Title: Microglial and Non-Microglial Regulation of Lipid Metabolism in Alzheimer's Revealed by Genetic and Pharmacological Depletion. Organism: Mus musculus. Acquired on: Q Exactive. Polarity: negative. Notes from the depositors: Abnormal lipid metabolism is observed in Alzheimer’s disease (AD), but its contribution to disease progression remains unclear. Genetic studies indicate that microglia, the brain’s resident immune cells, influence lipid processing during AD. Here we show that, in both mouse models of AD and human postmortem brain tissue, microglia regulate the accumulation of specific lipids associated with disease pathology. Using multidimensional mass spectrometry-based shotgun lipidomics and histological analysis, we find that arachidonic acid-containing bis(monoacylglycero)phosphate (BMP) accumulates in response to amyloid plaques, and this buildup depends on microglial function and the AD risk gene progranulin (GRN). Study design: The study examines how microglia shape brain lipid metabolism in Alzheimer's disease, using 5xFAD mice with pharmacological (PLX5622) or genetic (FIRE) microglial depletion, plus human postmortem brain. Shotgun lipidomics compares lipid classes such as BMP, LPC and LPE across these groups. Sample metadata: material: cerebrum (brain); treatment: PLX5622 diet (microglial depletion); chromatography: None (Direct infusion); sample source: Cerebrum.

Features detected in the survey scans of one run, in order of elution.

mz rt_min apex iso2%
805.518 3.03 8.6e3 -
886.604 3.03 8.1e3 -
735.977 3.03 7.9e3 -
860.589 3.03 7.5e3 -
724.985 3.03 7.2e3 -
821.513 3.03 6.3e3 -
640.946 3.03 5.7e3 -
656.941 3.03 5.5e3 -
908.922 3.04 1.0e4 -
749.491 3.05 9.0e3 -
737.993 3.05 7.7e3 -
777.561 3.05 6.7e3 -
566.236 3.06 4.1e3 -
613.081 3.08 6.6e3 -
766.568 3.08 5.9e3 -
653.034 3.08 5.8e3 -
874.836 3.08 4.9e3 -
692.958 3.09 6.1e3 -
565.106 3.10 4.7e3 -
582.276 3.11 5.9e3 -
864.566 3.12 8.9e3 -
702.946 3.12 6.7e3 -
801.056 3.12 6.3e3 -
753.079 3.13 7.8e3 -
692.529 3.13 7.3e3 -
797.529 3.13 6.3e3 -
869.951 3.14 6.6e3 -
761.993 3.15 6.9e3 -
860.635 3.16 9.8e3 -
777.561 3.16 9.5e3 -
862.605 3.16 8.8e3 -
944.801 3.16 7.3e3 -
601.320 3.16 7.2e3 -
764.939 3.16 7.1e3 -
719.284 3.16 6.5e3 -
794.566 3.16 6.2e3 -
805.518 3.16 5.9e3 -
943.928 3.16 5.8e3 -
743.540 3.16 5.7e3 -
811.946 3.16 5.6e3 -
652.966 3.16 5.2e3 -
751.545 3.17 1.4e4 -
834.619 3.17 1.3e4 -
737.993 3.17 9.2e3 -
845.644 3.17 8.0e3 -
721.860 3.17 7.4e3 -
766.568 3.17 7.0e3 -
878.928 3.17 6.8e3 -
784.547 3.17 6.0e3 -
821.001 3.17 5.4e3 -
643.552 3.17 8.2e3 -
631.092 3.17 7.5e3 -
775.933 3.17 7.1e3 -
810.980 3.17 6.8e3 -
792.951 3.17 6.1e3 -
699.494 3.17 6.0e3 -
854.494 3.17 4.3e3 -
729.042 3.18 5.2e3 -
789.037 3.19 9.2e3 -
689.090 3.21 9.2e3 -
613.092 3.21 8.0e3 -
792.970 3.21 7.2e3 -
803.053 3.21 6.3e3 -
969.944 3.21 5.9e3 -
581.432 3.21 5.9e3 -
707.100 3.21 5.4e3 -
801.056 3.22 8.7e3 -
641.114 3.22 8.5e3 -
771.027 3.22 7.9e3 -
836.844 3.22 7.4e3 -
603.061 3.22 7.2e3 -
554.951 3.22 7.1e3 -
822.998 3.22 6.8e3 -
643.111 3.22 6.5e3 -
959.785 3.22 6.5e3 -
702.946 3.22 6.2e3 -
841.499 3.22 6.2e3 -
894.444 3.22 6.0e3 -
774.960 3.22 5.9e3 -
979.513 3.22 5.4e3 -
581.118 3.22 5.1e3 -
643.381 3.22 4.9e3 -
560.452 3.22 4.7e3 -
790.973 3.22 4.7e3 -
585.051 3.23 6.1e3 -
740.441 3.23 4.9e3 -
742.955 3.23 5.8e3 -
911.939 3.23 5.4e3 -
601.320 3.24 5.2e3 -
579.121 3.24 4.6e3 -
571.349 3.24 4.2e3 -
954.924 3.30 7.7e3 -
729.042 3.30 7.5e3 -
587.048 3.30 7.1e3 -
574.955 3.30 6.8e3 -
777.944 3.30 6.2e3 -
601.360 3.30 5.6e3 -
796.964 3.30 5.5e3 -
770.393 3.30 5.2e3 -
749.491 3.30 4.2e3 -
